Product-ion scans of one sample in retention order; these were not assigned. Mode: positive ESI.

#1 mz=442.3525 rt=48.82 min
88.0701|1.00, 99.0760|0.40, 59.0261|0.22, 353.1550|0.15, 100.0480|0.13, 117.0061|0.10, 103.1011|0.08, 60.0600|0.06, 372.8951|0.05, 316.2440|0.05, 175.0640|0.05, 384.1311|0.05, 424.3021|0.04, 400.4780|0.04, 413.6891|0.04, 351.9720|0.03, 268.1920|0.03, 128.0480|0.03, 356.8540|0.03, 152.9860|0.03, 353.7870|0.03, 250.2500|0.02

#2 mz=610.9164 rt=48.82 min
356.0770|1.00, 355.0910|0.77, 426.7240|0.36, 511.0880|0.29, 299.0270|0.26, 221.0571|0.24, 469.0600|0.17, 300.0450|0.16, 441.8801|0.16, 514.7840|0.14, 285.1030|0.13, 239.9561|0.13, 356.6771|0.13, 286.1001|0.11, 238.9970|0.09, 400.7491|0.09, 90.9730|0.08, 416.2810|0.08, 542.7261|0.08, 384.8260|0.07, 510.7120|0.07, 401.6841|0.07

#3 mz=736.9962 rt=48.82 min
552.9631|1.00, 384.7860|0.90, 426.7590|0.90, 88.1211|0.70, 510.9150|0.50, 468.8650|0.44, 584.9590|0.43, 525.9200|0.43, 441.6960|0.39, 659.1970|0.34, 427.4471|0.27, 483.8460|0.26, 456.7400|0.23, 540.0630|0.21, 103.1270|0.21, 587.0040|0.21, 183.9401|0.17, 543.9200|0.16, 442.9970|0.15, 524.7411|0.15, 74.0580|0.15, 185.0681|0.15

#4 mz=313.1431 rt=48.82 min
139.1160|1.00, 203.0930|0.97, 91.0991|0.86, 149.0260|0.70, 226.1820|0.55, 121.0990|0.46, 91.9950|0.44, 56.9900|0.27, 54.9151|0.27, 185.0790|0.26, 97.0691|0.25, 71.0330|0.24, 149.9420|0.23, 151.0180|0.21, 111.0990|0.21, 225.0650|0.21, 227.0320|0.20, 82.0141|0.15, 158.9661|0.14, 131.0170|0.12, 79.1050|0.12, 55.9640|0.11

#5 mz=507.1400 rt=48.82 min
381.9170|1.00, 123.0450|0.97, 353.9790|0.45, 124.0640|0.33, 491.2730|0.20, 412.3120|0.18, 118.9930|0.18, 395.9561|0.17, 184.1450|0.16, 380.4420|0.16, 448.1360|0.15, 229.1250|0.14, 421.9971|0.14, 465.7990|0.13, 452.2821|0.13, 74.0930|0.12, 423.9930|0.11, 229.9640|0.11, 465.3510|0.11, 87.9970|0.10, 335.0740|0.09, 373.1851|0.09

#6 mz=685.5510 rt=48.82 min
570.6041|1.00, 359.9601|0.22, 358.9150|0.20, 430.1450|0.18, 356.0220|0.13, 355.0240|0.13, 72.9600|0.11, 341.2910|0.09, 225.1181|0.09, 285.0561|0.08, 183.8881|0.08, 570.2371|0.08, 342.1291|0.07, 519.1050|0.06, 220.9800|0.06, 239.9670|0.06, 132.9461|0.06, 342.9030|0.06, 149.0400|0.05, 429.0361|0.05, 360.3000|0.05, 85.1081|0.05

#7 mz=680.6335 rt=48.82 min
551.3490|1.00, 607.2980|0.96, 495.4090|0.93, 557.0851|0.89, 662.6960|0.80, 88.0790|0.41, 663.4460|0.38, 430.8551|0.32, 529.9081|0.27, 488.8940|0.19, 514.8820|0.19, 238.8590|0.18, 130.9970|0.17, 336.0060|0.17, 359.7440|0.17, 554.9080|0.17, 446.0690|0.16, 473.1480|0.15, 515.2211|0.14, 511.1050|0.14, 208.7780|0.14, 348.3690|0.13

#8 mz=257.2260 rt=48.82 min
57.0040|1.00, 95.1060|0.33, 71.0291|0.31, 81.0591|0.26, 146.9590|0.26, 201.0370|0.26, 109.0290|0.24, 161.1061|0.23, 97.0660|0.22, 183.1041|0.21, 88.9890|0.20, 142.0730|0.20, 54.9040|0.19, 148.9910|0.19, 133.0650|0.19, 83.0190|0.18, 68.9920|0.17, 118.9770|0.17, 211.0940|0.16, 85.1011|0.16, 99.0310|0.15, 229.0290|0.15

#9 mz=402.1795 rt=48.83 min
226.0121|1.00, 98.9781|0.95, 225.0251|0.82, 240.0290|0.69, 296.0460|0.62, 100.0410|0.45, 239.1040|0.44, 222.0720|0.41, 171.1221|0.35, 300.0840|0.34, 221.2390|0.32, 314.1471|0.21, 167.0180|0.20, 129.0630|0.19, 228.0660|0.18, 148.9881|0.18, 72.9760|0.16, 150.0480|0.14, 185.0650|0.13, 90.9941|0.13, 295.2570|0.13, 299.2020|0.12

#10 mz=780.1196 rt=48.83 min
88.1120|1.00, 183.9690|0.73, 597.4821|0.52, 583.0520|0.51, 550.9930|0.47, 721.5750|0.26, 102.0610|0.19, 146.9870|0.18, 555.9781|0.16, 465.2460|0.15, 523.7061|0.13, 508.6790|0.12, 466.9021|0.12, 424.8361|0.11, 597.8650|0.09, 524.0901|0.09, 472.9531|0.08, 86.0161|0.08, 720.0250|0.06, 519.9501|0.06, 514.9280|0.06, 103.0110|0.06

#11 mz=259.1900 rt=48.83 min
111.0210|1.00, 100.9741|0.78, 175.1030|0.77, 123.0560|0.75, 54.9010|0.73, 105.0790|0.60, 217.0490|0.59, 241.0551|0.56, 68.9720|0.52, 147.1640|0.52, 128.9220|0.47, 109.1490|0.41, 98.9501|0.38, 56.9470|0.38, 203.0260|0.37, 71.0420|0.36, 161.0730|0.31, 107.0350|0.27, 121.1471|0.27, 83.0770|0.27, 177.1291|0.25, 171.0100|0.23

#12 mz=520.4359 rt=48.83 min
184.0110|1.00, 104.0941|0.42, 88.0830|0.24, 298.8181|0.11, 502.2341|0.11, 300.1330|0.09, 382.2190|0.08, 121.1501|0.08, 383.4290|0.08, 60.0890|0.07, 333.8881|0.07, 159.0781|0.07, 222.9831|0.06, 344.9170|0.06, 166.0400|0.05, 345.7940|0.05, 492.1121|0.04, 383.0830|0.04, 177.0420|0.04, 473.6951|0.04, 326.2361|0.04, 223.9490|0.04

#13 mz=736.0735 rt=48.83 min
102.0721|1.00, 73.9970|0.19, 552.0460|0.15, 425.9581|0.07, 585.1070|0.06, 620.8550|0.06, 551.0740|0.06, 509.8031|0.06, 583.9720|0.06, 525.6980|0.05, 186.0981|0.05, 615.8970|0.05, 641.4830|0.05, 570.2141|0.05, 552.5201|0.04, 481.9771|0.04, 197.9540|0.04, 426.7880|0.04, 356.8730|0.04, 456.9850|0.04, 467.7550|0.04, 657.8130|0.04

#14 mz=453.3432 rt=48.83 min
435.3220|1.00, 102.0700|0.71, 210.0851|0.45, 226.1700|0.42, 435.8400|0.23, 88.0710|0.23, 209.0901|0.19, 57.0140|0.16, 336.0700|0.14, 307.2740|0.13, 410.8841|0.13, 166.8020|0.09, 71.0810|0.09, 354.1000|0.09, 141.9140|0.09, 268.1480|0.08, 298.2540|0.08, 237.0841|0.08, 175.1680|0.08, 355.6590|0.07, 383.1520|0.07, 308.3550|0.07

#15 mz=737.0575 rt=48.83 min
426.7770|1.00, 553.0250|0.96, 384.8450|0.94, 658.9300|0.73, 525.8560|0.65, 511.2171|0.56, 356.7001|0.44, 510.8580|0.42, 584.8511|0.40, 619.8350|0.36, 469.0440|0.33, 468.6770|0.29, 553.5671|0.22, 103.1320|0.21, 441.7931|0.21, 483.9221|0.18, 74.0321|0.17, 135.0010|0.17, 524.8040|0.15, 557.6421|0.15, 413.8110|0.15, 398.8880|0.15

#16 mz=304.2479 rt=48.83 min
111.0960|1.00, 69.0540|0.40, 99.0170|0.18, 112.9870|0.16, 88.0970|0.11, 215.1040|0.09, 199.1170|0.08, 54.9040|0.06, 286.9621|0.06, 81.0930|0.06, 117.0671|0.06, 71.0130|0.04, 286.1760|0.04, 108.9140|0.04, 73.0100|0.04, 122.1331|0.03, 216.2170|0.03, 226.1300|0.03, 258.2641|0.03, 84.8980|0.03, 142.9730|0.03, 287.3600|0.03

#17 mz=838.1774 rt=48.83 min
102.1250|1.00, 184.1970|0.46, 552.9340|0.40, 183.8840|0.34, 779.5620|0.25, 838.1700|0.24, 584.8881|0.22, 468.7820|0.19, 584.4390|0.13, 525.8590|0.13, 526.3361|0.11, 578.0730|0.10, 376.0690|0.10, 95.0691|0.10, 373.0420|0.09, 358.3470|0.09, 521.7010|0.09, 399.0680|0.08, 509.6630|0.08, 483.7040|0.08, 640.0991|0.08, 578.7440|0.08

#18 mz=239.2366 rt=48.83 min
221.0400|1.00, 91.0820|0.65, 102.1171|0.59, 56.9911|0.38, 105.0431|0.35, 72.9691|0.30, 89.0041|0.29, 95.0840|0.25, 123.1221|0.20, 119.0471|0.12, 109.1170|0.12, 81.0780|0.12, 211.1751|0.12, 183.0580|0.12, 58.9770|0.11, 163.0911|0.11, 197.1000|0.10, 161.1631|0.10, 132.9320|0.09, 70.9551|0.09, 84.8961|0.09, 83.0021|0.09

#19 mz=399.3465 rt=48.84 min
88.0891|1.00, 356.7360|0.36, 267.1641|0.27, 372.6800|0.25, 57.0310|0.24, 249.1730|0.20, 101.0271|0.17, 358.7220|0.17, 373.0490|0.16, 276.9841|0.14, 111.0541|0.14, 71.0451|0.14, 130.1130|0.12, 221.0660|0.12, 129.0581|0.11, 277.3120|0.10, 295.2720|0.10, 358.2540|0.09, 112.0680|0.09, 239.0811|0.08, 147.0021|0.06, 192.9791|0.06

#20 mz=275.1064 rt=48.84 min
105.0520|1.00, 197.1271|0.80, 123.1040|0.29, 257.0410|0.23, 149.0200|0.22, 57.0510|0.21, 135.0480|0.21, 201.1680|0.17, 118.9260|0.16, 215.1950|0.14, 147.1080|0.11, 173.1030|0.10, 162.9970|0.10, 121.1160|0.10, 89.1140|0.10, 106.9991|0.10, 137.0760|0.09, 229.1511|0.08, 191.0660|0.08, 187.1800|0.08, 110.9571|0.08, 54.9441|0.08

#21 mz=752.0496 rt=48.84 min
102.1200|1.00, 89.0650|0.66, 184.0230|0.28, 512.2400|0.23, 426.8420|0.21, 623.8440|0.21, 467.6510|0.20, 101.0670|0.18, 102.9820|0.18, 525.0080|0.18, 467.9701|0.17, 528.1180|0.17, 286.2410|0.17, 128.8460|0.15, 495.9800|0.15, 734.3120|0.14, 611.6461|0.13, 582.1800|0.13, 589.8170|0.12, 607.9800|0.12, 86.0261|0.12, 529.7180|0.11

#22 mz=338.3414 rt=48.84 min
56.9500|1.00, 249.2431|0.60, 221.0561|0.47, 227.2020|0.35, 59.0000|0.33, 213.0870|0.32, 102.0990|0.27, 95.0150|0.26, 148.9981|0.26, 305.2100|0.24, 100.1110|0.24, 165.0280|0.23, 277.0211|0.22, 83.0430|0.21, 267.1230|0.20, 80.9301|0.20, 97.0200|0.19, 208.7670|0.19, 210.1300|0.17, 175.0550|0.17, 151.0200|0.17, 193.1630|0.17

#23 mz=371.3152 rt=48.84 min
287.0180|1.00, 72.9020|0.83, 91.0370|0.80, 285.0121|0.55, 129.1130|0.52, 356.9440|0.40, 355.0480|0.37, 359.8150|0.32, 110.9660|0.24, 301.1261|0.23, 92.0090|0.22, 148.9421|0.21, 112.0280|0.20, 130.1391|0.18, 268.9920|0.15, 57.0000|0.14, 357.8720|0.14, 286.0321|0.14, 100.9980|0.14, 359.4120|0.13, 357.3730|0.13, 75.0690|0.13

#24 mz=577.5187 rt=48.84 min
577.5250|1.00, 95.0230|0.14, 265.3180|0.14, 81.0571|0.12, 83.0990|0.09, 71.0490|0.09, 109.0890|0.08, 97.1260|0.08, 66.9880|0.07, 239.1881|0.07, 69.0590|0.07, 84.9960|0.06, 121.0021|0.05, 102.1050|0.04, 93.0270|0.03, 123.0281|0.03, 559.8060|0.02, 163.1341|0.02, 313.2771|0.02, 149.0840|0.02, 179.0891|0.02, 137.0211|0.02

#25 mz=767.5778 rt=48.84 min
184.0570|1.00, 521.4700|0.07, 184.8780|0.07, 681.0601|0.06, 584.2581|0.06, 610.6440|0.05, 626.6121|0.05, 433.2171|0.04, 407.4860|0.04, 340.3680|0.04, 457.1501|0.03, 740.5910|0.03, 494.4660|0.03, 672.3880|0.03, 679.6260|0.03, 227.8840|0.03, 732.5461|0.03, 553.0960|0.03, 604.6741|0.03, 467.5081|0.03, 545.2780|0.03, 100.1260|0.03

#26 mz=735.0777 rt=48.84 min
550.8621|1.00, 508.7980|0.69, 424.8721|0.64, 523.8550|0.61, 536.1110|0.51, 183.8650|0.43, 552.1340|0.43, 88.1230|0.42, 482.8360|0.39, 509.2130|0.38, 436.3440|0.37, 382.8390|0.36, 467.0181|0.36, 551.1870|0.34, 494.9840|0.34, 354.7171|0.33, 349.2381|0.33, 485.8331|0.32, 707.9661|0.30, 593.0200|0.30, 440.0080|0.30, 387.8330|0.29

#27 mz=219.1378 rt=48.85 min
156.0320|1.00, 111.0001|0.61, 112.0980|0.59, 174.0480|0.56, 44.9390|0.41, 101.0490|0.35, 154.9361|0.33, 83.0570|0.29, 129.1060|0.26, 84.0290|0.24, 54.9671|0.21, 56.0000|0.20, 173.0471|0.17, 128.0340|0.12, 129.9790|0.12, 69.0481|0.12, 45.9380|0.11, 58.9890|0.11, 69.9440|0.10, 176.0280|0.09, 113.0280|0.09, 87.8931|0.08

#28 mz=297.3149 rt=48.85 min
226.9951|1.00, 54.9061|0.47, 225.0520|0.47, 57.0011|0.35, 81.0440|0.31, 73.0540|0.30, 226.0550|0.26, 91.1050|0.25, 283.0630|0.21, 69.0201|0.19, 93.0141|0.17, 71.0440|0.16, 280.9160|0.16, 83.0371|0.14, 85.0660|0.14, 97.1160|0.13, 94.9901|0.10, 229.0511|0.09, 59.0250|0.09, 111.0491|0.08, 75.0360|0.07, 132.9810|0.07

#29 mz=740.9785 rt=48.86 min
184.0951|1.00, 617.9950|0.63, 740.9820|0.62, 536.0041|0.55, 493.9130|0.51, 185.0351|0.49, 508.5120|0.45, 508.9760|0.40, 451.3950|0.25, 722.9570|0.25, 358.7861|0.24, 523.4271|0.22, 451.6971|0.20, 504.5750|0.20, 495.4041|0.19, 456.7680|0.19, 481.4290|0.19, 522.7490|0.17, 558.5571|0.17, 494.2791|0.15, 409.9360|0.15, 402.2301|0.15

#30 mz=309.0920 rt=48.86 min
58.9361|1.00, 123.0480|0.24, 56.9221|0.12, 117.1530|0.05, 291.2191|0.05, 212.9441|0.05, 221.1671|0.03, 164.9861|0.03, 267.3071|0.03, 151.0251|0.03, 83.0611|0.03, 168.9290|0.02, 109.1111|0.02, 85.0090|0.02, 94.9730|0.02, 116.8360|0.02, 69.0150|0.02, 242.9521|0.02, 160.9041|0.02, 163.0270|0.02, 152.9690|0.02, 236.0830|0.01

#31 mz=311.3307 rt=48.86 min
238.9890|1.00, 221.1071|0.79, 225.0990|0.46, 91.0340|0.25, 227.0750|0.08, 73.0330|0.07, 69.0200|0.06, 56.9950|0.06, 97.1280|0.04, 108.9941|0.04, 293.2560|0.03, 71.0600|0.03, 102.0400|0.03, 111.0910|0.03, 100.9220|0.03, 241.1321|0.02, 83.0900|0.02, 98.9461|0.02, 228.9891|0.02, 251.1611|0.02, 123.0620|0.02, 265.9980|0.02

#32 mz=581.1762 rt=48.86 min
381.8781|1.00, 423.7561|0.62, 465.8380|0.50, 197.1261|0.37, 411.8781|0.35, 412.2831|0.31, 381.3210|0.30, 507.8990|0.30, 549.9691|0.28, 411.0310|0.20, 123.0510|0.18, 411.3450|0.17, 466.2770|0.15, 481.8610|0.12, 197.9700|0.12, 354.0090|0.11, 424.2160|0.11, 384.7860|0.10, 313.1470|0.10, 526.6540|0.10, 564.1171|0.09, 486.2340|0.09

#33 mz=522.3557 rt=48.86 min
184.0340|1.00, 104.0620|0.59, 504.3091|0.18, 88.1140|0.13, 486.4420|0.09, 101.9801|0.09, 359.0950|0.08, 300.1100|0.05, 86.0410|0.05, 123.0040|0.05, 284.8670|0.04, 505.3560|0.04, 391.3920|0.04, 109.0140|0.04, 70.8780|0.04, 118.0330|0.03, 291.7460|0.03, 429.1161|0.03, 103.0810|0.03, 302.0771|0.03, 401.3891|0.03, 61.9420|0.03

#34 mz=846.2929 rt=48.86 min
239.0620|1.00, 225.0000|0.88, 221.0651|0.77, 298.8560|0.62, 286.3070|0.44, 369.0840|0.43, 184.1120|0.42, 828.3790|0.35, 294.9030|0.28, 226.9540|0.23, 81.0781|0.23, 547.3030|0.22, 549.6071|0.20, 355.3960|0.19, 575.3560|0.19, 299.1840|0.19, 158.1001|0.19, 355.0150|0.18, 650.1680|0.16, 287.2000|0.15, 279.0350|0.15, 238.0850|0.15

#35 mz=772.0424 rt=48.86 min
225.0930|1.00, 239.1940|1.00, 221.0340|0.88, 295.1680|0.84, 298.9980|0.78, 369.1490|0.70, 166.9380|0.63, 148.8781|0.39, 184.0540|0.32, 506.8810|0.31, 355.1731|0.29, 712.0681|0.28, 464.7210|0.25, 570.8800|0.18, 510.8080|0.14, 533.9760|0.13, 313.7430|0.13, 273.9501|0.13, 548.9521|0.13, 469.0871|0.12, 602.0421|0.12, 588.3050|0.11

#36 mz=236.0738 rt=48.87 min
219.0680|1.00, 56.9531|0.83, 180.0910|0.61, 140.9190|0.55, 95.1011|0.53, 102.1420|0.38, 57.9421|0.26, 105.0660|0.17, 76.9420|0.15, 178.9720|0.13, 58.9710|0.12, 190.1320|0.11, 218.0770|0.09, 96.1331|0.08, 158.9181|0.08, 103.9240|0.08, 119.1360|0.07, 133.1230|0.06, 115.0920|0.06, 220.1981|0.06, 55.9330|0.06, 135.0991|0.06

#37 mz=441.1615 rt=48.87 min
99.0061|1.00, 351.9940|0.42, 356.7440|0.30, 370.6630|0.18, 102.1320|0.13, 180.9500|0.08, 398.8800|0.07, 354.8180|0.07, 381.3251|0.07, 384.8040|0.06, 398.4900|0.05, 56.9560|0.05, 111.0970|0.05, 88.0820|0.04, 159.0920|0.04, 85.0140|0.04, 357.1670|0.03, 153.0441|0.03, 217.0590|0.03, 397.6790|0.03, 358.7600|0.03, 101.1140|0.03

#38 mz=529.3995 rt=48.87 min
529.4031|1.00, 184.0591|0.98, 104.0861|0.68, 103.1121|0.34, 511.3141|0.24, 85.9990|0.08, 61.0160|0.05, 452.2831|0.04, 319.0461|0.04, 512.0590|0.04, 501.2840|0.04, 125.0090|0.04, 89.0080|0.04, 59.9390|0.04, 292.1900|0.03, 85.0511|0.03, 411.1710|0.03, 346.1900|0.03, 58.9990|0.03, 239.1140|0.03, 283.3120|0.03, 160.9410|0.03

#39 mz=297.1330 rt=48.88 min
226.9890|1.00, 225.0630|0.46, 54.9261|0.46, 73.0141|0.36, 56.9061|0.32, 91.0211|0.31, 81.0500|0.25, 228.9700|0.15, 68.9810|0.15, 281.2500|0.14, 226.0350|0.13, 282.8410|0.12, 82.9101|0.12, 85.0760|0.12, 70.9830|0.11, 111.0861|0.10, 109.1170|0.10, 280.7540|0.09, 283.1990|0.09, 121.1550|0.08, 279.2570|0.08, 93.0910|0.07

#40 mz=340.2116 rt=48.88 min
56.9540|1.00, 249.1650|0.44, 213.1810|0.41, 227.2330|0.37, 164.9890|0.35, 193.0410|0.33, 83.0570|0.30, 111.0990|0.30, 182.0860|0.30, 305.1581|0.26, 58.9240|0.25, 276.7450|0.24, 123.1650|0.24, 68.9690|0.22, 238.0000|0.21, 277.1190|0.20, 210.1590|0.19, 148.9560|0.18, 150.9421|0.17, 211.0950|0.17, 95.0671|0.17, 171.1690|0.16

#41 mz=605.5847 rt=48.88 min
299.1830|1.00, 570.6040|0.93, 346.1900|0.82, 95.0530|0.60, 81.0720|0.49, 109.1061|0.45, 121.0380|0.33, 123.0521|0.26, 96.9950|0.21, 85.0160|0.19, 66.9991|0.17, 272.1270|0.17, 71.0551|0.16, 102.0880|0.15, 265.0120|0.14, 473.1160|0.13, 559.5051|0.13, 264.2681|0.13, 521.7341|0.13, 405.1340|0.13, 151.0380|0.12, 83.1010|0.11

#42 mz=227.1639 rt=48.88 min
54.9781|1.00, 83.0611|0.53, 72.9911|0.22, 56.9880|0.03, 100.0990|0.02, 121.0221|0.02, 68.9821|0.02, 80.9830|0.01, 95.0090|0.01, 209.0291|0.01, 96.9860|0.01, 149.0340|0.01, 109.0431|0.01, 199.1510|0.01, 107.0850|0.01

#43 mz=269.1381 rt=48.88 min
98.9980|1.00, 100.0610|0.68, 54.9220|0.43, 56.9390|0.30, 55.9810|0.20, 71.0291|0.16, 158.1041|0.14, 58.9310|0.09, 85.0251|0.07, 227.9791|0.07, 216.9740|0.06, 42.9170|0.06, 142.9310|0.05, 88.0790|0.05, 199.9711|0.05, 153.9520|0.05, 107.0391|0.05, 126.0110|0.04, 83.1080|0.04, 97.8931|0.04, 168.0750|0.04, 186.1020|0.04

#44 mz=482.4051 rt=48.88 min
132.9520|1.00, 283.1220|0.74, 102.1090|0.71, 88.9530|0.49, 142.0880|0.46, 398.9351|0.44, 100.1060|0.42, 104.0271|0.29, 70.9660|0.26, 432.3180|0.25, 422.1750|0.24, 57.0331|0.20, 183.0871|0.19, 370.8070|0.18, 176.9430|0.18, 151.0780|0.17, 395.8340|0.15, 225.1730|0.14, 169.0550|0.13, 111.0891|0.13, 84.9531|0.12, 465.9910|0.12

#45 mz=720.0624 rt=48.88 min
526.0010|1.00, 497.7290|0.99, 568.0500|0.78, 386.6971|0.69, 518.7410|0.60, 609.8340|0.60, 458.7050|0.44, 567.6480|0.44, 702.9070|0.42, 402.7690|0.39, 417.8270|0.37, 388.9961|0.35, 444.8340|0.34, 472.0571|0.34, 610.4171|0.31, 429.8271|0.30, 445.8340|0.30, 546.5670|0.29, 525.0630|0.27, 360.9501|0.27, 551.7941|0.27, 529.6791|0.26

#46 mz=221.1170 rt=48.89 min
91.0290|1.00, 72.9830|0.96, 92.0860|0.48, 74.0330|0.44, 180.0621|0.15, 87.0290|0.13, 94.9760|0.08, 165.9590|0.07, 88.0670|0.07, 204.2600|0.06, 161.8650|0.05, 56.9441|0.05, 138.0441|0.05, 208.1260|0.05, 74.9820|0.05, 109.9980|0.04, 194.1280|0.04, 161.0691|0.04, 136.9930|0.04, 120.1610|0.03, 203.8950|0.03, 108.8480|0.03

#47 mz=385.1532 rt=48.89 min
227.0830|1.00, 225.0370|0.72, 301.0890|0.53, 241.0901|0.53, 223.0700|0.46, 225.9281|0.37, 221.1210|0.37, 167.0050|0.35, 90.9560|0.28, 238.8720|0.28, 72.9470|0.26, 298.1971|0.26, 297.1971|0.25, 298.9750|0.23, 359.0381|0.23, 239.9611|0.17, 227.9720|0.15, 246.0081|0.14, 167.9400|0.13, 222.0260|0.13, 148.9401|0.12, 168.9960|0.10

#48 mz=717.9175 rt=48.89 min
470.8061|1.00, 428.7330|0.91, 523.9000|0.88, 386.6721|0.77, 580.9060|0.76, 513.0730|0.71, 495.9920|0.66, 516.9030|0.56, 608.0260|0.51, 400.7590|0.48, 512.6960|0.47, 544.8730|0.46, 358.9030|0.45, 565.9070|0.38, 384.6980|0.35, 356.6660|0.33, 484.8340|0.33, 442.7810|0.33, 184.0300|0.30, 427.9420|0.29, 524.8950|0.27, 511.8980|0.27

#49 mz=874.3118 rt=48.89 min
314.3351|1.00, 577.5220|0.24, 575.5950|0.22, 601.5280|0.18, 184.0790|0.06, 469.8921|0.05, 314.8541|0.05, 603.8511|0.04, 691.7651|0.04, 677.9990|0.04, 600.8470|0.04, 97.0060|0.03, 337.9100|0.03, 602.1160|0.03, 107.0500|0.03, 501.8060|0.03, 358.7660|0.03, 464.2730|0.03, 228.9280|0.03, 109.1310|0.03, 563.8130|0.03, 401.4440|0.03

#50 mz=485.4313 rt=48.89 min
102.1340|1.00, 59.0121|0.72, 401.9200|0.50, 373.9860|0.25, 385.1480|0.12, 356.9431|0.11, 425.0611|0.10, 285.1281|0.10, 401.3510|0.10, 341.4140|0.10, 415.8640|0.08, 385.8381|0.08, 371.4120|0.07, 372.3770|0.07, 123.0820|0.07, 284.0850|0.07, 376.2331|0.07, 239.1420|0.06, 341.9410|0.06, 243.0430|0.06, 73.9320|0.06, 156.9191|0.06

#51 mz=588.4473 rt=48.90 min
570.5840|1.00, 519.1870|0.98, 571.4440|0.95, 456.0060|0.80, 570.1770|0.76, 553.7320|0.68, 567.8981|0.56, 507.0820|0.45, 525.0940|0.42, 281.1510|0.42, 133.0630|0.41, 298.1320|0.39, 246.0510|0.38, 411.3020|0.36, 528.6110|0.33, 73.9530|0.33, 347.4241|0.30, 438.8380|0.30, 98.8790|0.29, 555.2680|0.28, 425.3141|0.26, 426.2890|0.26

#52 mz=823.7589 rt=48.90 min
184.0680|1.00, 823.7600|0.69, 550.4550|0.40, 551.5950|0.31, 524.6630|0.24, 523.3980|0.19, 95.1340|0.18, 71.0210|0.18, 549.6690|0.17, 523.8140|0.17, 80.8761|0.17, 640.7710|0.16, 507.1521|0.15, 88.0230|0.14, 524.3130|0.14, 552.5920|0.13, 240.2900|0.13, 599.4321|0.12, 578.7921|0.12, 346.9740|0.11, 151.0441|0.10, 429.0540|0.10

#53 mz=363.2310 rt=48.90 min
149.0170|1.00, 56.9030|0.09, 307.0581|0.06, 303.1490|0.06, 250.8580|0.05, 89.0740|0.04, 202.0800|0.04, 335.1711|0.04, 251.3140|0.03, 165.0200|0.03, 194.9770|0.03, 98.9360|0.03, 59.9960|0.02, 227.2800|0.02, 345.0630|0.02, 163.0610|0.02, 327.0760|0.02, 65.0690|0.02, 184.1120|0.02, 122.9230|0.01, 220.0040|0.01, 146.9850|0.01

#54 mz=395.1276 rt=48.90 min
121.1140|1.00, 225.0940|0.89, 56.9861|0.66, 68.9431|0.64, 318.1380|0.63, 197.0231|0.59, 58.9280|0.48, 173.0171|0.35, 71.0650|0.31, 333.3020|0.30, 355.0090|0.28, 359.4250|0.27, 111.0841|0.27, 259.0830|0.24, 353.2030|0.22, 360.3251|0.22, 87.0460|0.22, 264.0740|0.21, 60.0320|0.21, 224.7790|0.21, 307.3320|0.21, 317.0730|0.17

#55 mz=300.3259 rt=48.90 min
57.0610|1.00, 239.9670|0.59, 71.0950|0.56, 123.0970|0.51, 82.9361|0.48, 86.0841|0.48, 113.9610|0.45, 282.0640|0.40, 258.0781|0.36, 85.0860|0.32, 159.1961|0.27, 94.9910|0.25, 265.2480|0.25, 139.0830|0.23, 69.0941|0.21, 97.0280|0.20, 72.0850|0.19, 88.9380|0.19, 99.8990|0.18, 283.8751|0.17, 264.8860|0.17, 84.1060|0.17

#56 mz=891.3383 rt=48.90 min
314.3680|1.00, 623.6011|0.23, 891.3251|0.16, 652.6710|0.12, 399.4480|0.11, 806.6900|0.10, 873.6891|0.10, 536.1650|0.09, 459.1240|0.07, 479.5580|0.07, 540.7541|0.07, 668.9230|0.07, 440.7120|0.07, 528.7220|0.06, 763.0290|0.06, 623.9130|0.06, 775.3600|0.06, 493.9510|0.05, 313.7660|0.05, 394.0390|0.05, 73.9230|0.05, 601.6410|0.05

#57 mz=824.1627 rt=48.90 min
552.8810|1.00, 525.7700|0.54, 584.9011|0.46, 511.0091|0.37, 510.6790|0.35, 183.9680|0.32, 515.9440|0.32, 483.6861|0.29, 765.5270|0.27, 330.0520|0.23, 244.9740|0.22, 120.8700|0.22, 102.0700|0.22, 735.6060|0.22, 591.6640|0.21, 524.4750|0.21, 603.9060|0.20, 382.8750|0.20, 682.6690|0.19, 778.1290|0.18, 718.0331|0.18, 97.0480|0.17

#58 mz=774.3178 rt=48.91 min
510.9181|1.00, 468.8151|0.69, 578.9080|0.64, 542.9091|0.58, 716.0120|0.52, 426.8050|0.43, 316.2670|0.39, 315.3590|0.38, 384.8040|0.35, 605.9950|0.34, 514.7180|0.29, 515.0751|0.25, 526.9970|0.23, 385.2080|0.23, 400.8580|0.22, 553.0361|0.21, 591.9250|0.19, 484.0710|0.18, 356.7110|0.18, 593.6110|0.16, 515.8961|0.16, 717.4730|0.15

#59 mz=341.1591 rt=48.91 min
98.9290|1.00, 73.0011|0.50, 91.0301|0.46, 324.9970|0.21, 57.0380|0.08, 81.0530|0.07, 71.0381|0.05, 74.9930|0.04, 269.1710|0.03, 69.1010|0.03, 111.1250|0.03, 109.0880|0.02, 298.9751|0.02, 102.1200|0.02, 85.0020|0.02, 105.1061|0.02, 83.0280|0.02, 97.0971|0.02, 213.0830|0.02, 323.1460|0.02, 67.0710|0.01, 155.0680|0.01

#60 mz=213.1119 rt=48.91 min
68.9260|1.00, 99.0720|0.70, 54.9900|0.49, 56.9600|0.43, 126.0410|0.35, 141.0951|0.32, 157.0410|0.25, 108.9670|0.24, 111.0810|0.22, 88.1170|0.19, 85.0201|0.19, 95.0701|0.19, 83.0480|0.19, 71.0761|0.18, 125.0540|0.15, 171.2170|0.15, 97.1080|0.15, 139.0790|0.13, 66.9240|0.13, 81.0450|0.12, 107.0270|0.11, 73.0880|0.10

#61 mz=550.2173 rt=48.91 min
384.7630|1.00, 426.8330|0.52, 468.9140|0.33, 356.7310|0.26, 511.1151|0.11, 510.7370|0.09, 221.1400|0.06, 240.1760|0.06, 383.7050|0.05, 239.0800|0.05, 241.1460|0.05, 372.1831|0.04, 222.1240|0.04, 222.8911|0.04, 225.1070|0.04, 299.9521|0.03, 301.0471|0.03, 370.1911|0.03, 297.2020|0.03, 226.8920|0.03, 371.2751|0.03, 357.9830|0.02

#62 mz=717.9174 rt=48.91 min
525.8700|1.00, 429.8720|0.43, 473.0051|0.37, 426.8060|0.32, 481.7631|0.30, 430.7190|0.30, 184.0701|0.30, 515.1340|0.29, 497.8721|0.25, 530.0181|0.24, 401.7930|0.23, 512.9410|0.23, 386.7680|0.22, 500.8410|0.22, 471.1440|0.22, 359.7000|0.21, 487.6730|0.20, 553.6201|0.19, 498.2090|0.19, 537.9901|0.17, 445.8791|0.17, 417.0280|0.16

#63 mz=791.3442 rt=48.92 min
184.1140|1.00, 315.3510|0.69, 775.5650|0.14, 314.2850|0.13, 775.1221|0.09, 120.9360|0.07, 499.9621|0.05, 521.5870|0.05, 733.4950|0.05, 731.3880|0.05, 82.9790|0.04, 780.6090|0.04, 686.4241|0.04, 732.2131|0.04, 315.7981|0.04, 486.2841|0.04, 685.9240|0.04, 462.7420|0.03, 654.0380|0.03, 86.0790|0.03, 141.9170|0.03, 521.1510|0.03

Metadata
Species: Homo sapiens
Acquired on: Orbitrap Eclipse
Material: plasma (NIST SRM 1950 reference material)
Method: MS/MS in quadrupole linear ion trap
Title: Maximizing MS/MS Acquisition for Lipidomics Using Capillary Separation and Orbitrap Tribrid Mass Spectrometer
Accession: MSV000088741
